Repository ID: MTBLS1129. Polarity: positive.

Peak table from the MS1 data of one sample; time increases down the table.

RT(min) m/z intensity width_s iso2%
8.14 818.596 3.0e3 7 -
8.14 719.462 2.9e3 3 -
8.14 808.868 2.9e3 2 -
8.15 625.391 2.1e4 40 8
8.15 380.212 2.0e4 3 38
8.15 850.549 1.7e4 4 34
8.15 766.562 1.7e4 3 -
8.15 876.565 9.4e3 4 -
8.15 812.556 9.1e3 4 -
8.15 217.107 8.8e3 3 -
8.15 846.520 7.4e3 5 -
8.15 433.269 6.6e3 14 -
8.15 792.580 4.7e3 4 -
8.15 469.230 3.5e3 4 -
8.15 750.518 3.4e3 7 -
8.15 870.510 3.2e3 3 -
8.15 630.448 3.2e3 4 -
8.15 639.494 3.2e3 11 -
8.15 365.135 2.9e3 13 -
8.15 863.505 2.9e3 26 -
8.15 473.262 1.7e4 6 -
8.15 651.568 1.1e4 3 -
8.15 158.964 4.5e3 36 -
8.15 643.256 4.2e3 11 -
8.15 844.520 4.0e3 8 -
8.16 158.153 5.0e3 33 -
8.16 474.272 3.9e3 2 -
8.17 349.183 5.1e3 41 -
8.17 292.113 3.2e3 17 -
8.18 357.137 8.6e3 74 -
8.18 719.627 5.4e3 3 19
8.18 100.075 2.9e3 108 -
8.18 282.277 2.8e3 18 -
8.19 199.187 9.9e3 130 -
8.19 236.070 6.9e3 11 -
8.19 247.167 4.6e3 2 -
8.19 218.151 4.5e3 6 -
8.19 365.304 3.6e3 2 -
8.19 790.553 3.2e3 6 -
8.20 365.297 3.0e3 4 -
8.20 248.055 4.1e3 3 -
8.21 354.283 7.9e3 84 -
8.21 421.232 4.7e3 13 -
8.21 744.561 4.0e3 21 -
8.21 383.203 1.6e4 25 -
8.21 702.561 9.4e3 15 -
8.21 351.285 6.3e3 3 -
8.21 230.141 3.5e3 3 -
8.22 494.565 1.0e4 3 -
8.22 604.434 3.0e3 10 -
8.22 496.373 8.6e3 3 -
8.22 230.138 3.9e3 9 -
8.23 489.273 1.1e4 2 11
8.23 199.036 6.6e3 3 -
8.23 473.523 3.1e3 2 -
8.23 768.561 3.0e3 8 -
8.23 327.198 2.9e3 11 -
8.23 175.096 2.8e3 23 -
8.24 515.355 3.1e3 15 -
8.24 359.239 8.7e3 73 -
8.25 762.588 4.2e3 6 -
8.25 489.360 7.8e3 21 -
8.25 162.103 4.6e3 29 -
8.26 194.153 1.9e4 141 -
8.26 766.543 4.0e3 15 -
8.26 399.247 3.6e3 9 -
8.26 640.587 2.9e3 4 -
8.26 762.601 3.9e3 3 -
8.26 204.122 3.2e3 34 -
8.27 568.564 4.8e3 4 -
8.27 560.409 4.4e3 12 -
8.28 460.274 3.8e3 5 -
8.28 247.163 5.7e3 5 -
8.28 175.099 2.8e3 2 -
8.29 236.070 7.2e3 17 -
8.29 788.608 6.6e3 2 -
8.29 610.573 5.8e3 3 -
8.29 319.297 5.7e3 3 -
8.29 426.219 3.0e3 20 -
8.29 517.392 3.0e3 3 -
8.30 384.305 4.2e3 9 -
8.30 247.167 6.0e3 3 -
8.30 218.148 4.1e3 6 -
8.31 428.334 9.6e3 23 -
8.31 220.023 5.4e3 3 -
8.31 471.325 3.6e3 2 -
8.32 516.385 5.3e3 14 -
8.32 460.266 4.0e3 6 -
8.32 429.335 3.3e3 3 -
8.33 136.021 7.1e3 170 -
8.33 190.105 3.5e3 14 -
8.34 220.026 5.9e3 2 -
8.34 762.602 2.9e3 3 -
8.34 820.511 2.9e3 3 -
8.34 189.112 4.9e3 106 -
8.35 226.952 3.4e3 14 -
8.35 175.096 3.2e3 40 -
8.35 414.274 3.0e3 3 -
8.36 399.247 3.5e3 4 -
8.36 341.303 1.5e4 3 -
8.36 421.233 3.3e3 9 -
8.37 425.214 1.5e4 46 -
8.37 312.091 6.4e3 4 -
8.37 280.095 4.9e3 11 -
8.37 889.528 3.5e3 3 -
8.37 177.111 3.4e3 8 -
8.37 515.353 3.0e3 8 -
8.37 685.433 2.1e4 11 9
8.38 633.147 7.8e3 2 -
8.38 428.339 7.7e3 3 -
8.38 355.068 3.4e3 3 -
8.38 371.099 3.1e3 3 -
8.39 245.096 3.0e3 3 -
8.39 426.221 3.1e3 3 -
8.39 460.270 2.9e3 12 -
8.40 149.082 6.0e3 52 -
8.40 248.055 4.8e3 11 -
8.40 284.295 4.7e3 3 -
8.40 437.195 4.0e3 13 -
8.40 560.415 3.1e3 6 -
8.40 762.585 3.1e3 6 -
8.40 607.389 4.1e3 15 -
8.40 191.127 2.9e3 41 -
8.41 820.521 3.3e3 10 -
8.41 271.151 3.1e3 4 -
8.41 220.023 6.4e3 2 -
8.42 607.248 1.3e4 3 -
8.42 522.596 1.3e4 4 8
8.42 585.266 1.6e4 3 -
8.42 584.260 1.3e4 3 -
8.42 248.059 4.4e3 3 -
8.42 283.106 4.1e3 2 -
8.42 583.251 3.0e3 3 -
8.43 810.584 6.6e3 3 -
8.43 753.530 2.9e3 3 -
8.45 229.139 1.1e4 10 -
8.45 776.584 6.8e3 3 -
8.45 235.043 3.1e3 18 -
8.45 710.513 3.1e3 8 -
8.46 820.522 3.3e3 9 -
8.46 732.557 1.4e4 3 -
8.46 737.515 6.1e3 3 -
8.46 218.151 3.5e3 3 -
8.46 176.120 3.1e3 3 -
8.47 152.117 3.0e3 5 -
8.47 384.312 2.9e3 2 -
8.47 567.378 8.0e3 3 -
8.48 688.532 2.1e4 4 9
8.48 693.488 1.1e4 4 10
8.48 166.105 9.3e3 97 -
8.48 218.148 3.8e3 4 -
8.48 638.606 3.8e3 4 -
8.49 752.513 5.3e3 7 -
8.50 649.462 2.0e4 4 -
8.51 284.295 1.8e4 1 -
8.51 332.330 1.2e4 1 -
8.51 312.328 1.0e4 2 -
8.51 310.313 7.6e3 2 -
8.51 167.992 5.8e3 5 -
8.51 241.879 5.4e3 1 -
8.51 366.370 4.3e3 1 -
8.51 628.512 5.1e3 4 -
8.51 471.333 5.0e3 12 -
8.51 248.055 4.8e3 6 -
8.51 889.520 3.8e3 32 -
8.52 540.461 1.0e4 4 8
8.52 584.487 8.5e3 3 -
8.52 427.304 7.7e3 81 -
8.52 829.551 3.3e3 9 -
8.52 766.546 3.2e3 3 -
8.52 473.359 1.6e4 3 -
8.52 512.429 8.0e3 4 -
8.53 271.154 4.2e3 11 -
8.53 177.112 3.7e3 12 -
8.53 218.151 3.5e3 2 -
8.53 807.563 5.0e3 6 -
8.53 245.099 3.7e3 7 -
8.54 220.023 6.3e3 4 -
8.54 872.533 3.3e3 17 -
8.54 779.538 3.2e3 4 -
8.54 426.220 3.1e3 16 -
8.54 415.217 3.0e3 7 -
8.54 744.550 2.9e3 3 -
8.55 429.336 3.0e3 5 -
8.55 226.952 2.9e3 9 -
8.55 190.107 3.9e3 44 -
8.55 384.310 2.9e3 4 -
8.56 261.130 1.2e4 63 -
8.57 162.103 5.0e3 34 -
8.57 176.117 3.1e3 29 -
8.59 121.028 4.7e3 4 -
8.59 413.635 4.6e3 2 -
8.59 149.023 1.6e4 3 -
8.59 429.240 1.0e4 4 11
8.59 167.035 4.5e3 3 -
8.60 176.118 2.9e3 18 -
8.61 152.117 3.0e3 10 -
8.61 756.551 7.3e3 8 -
8.61 472.360 4.0e3 8 -
8.62 786.600 6.3e3 5 -
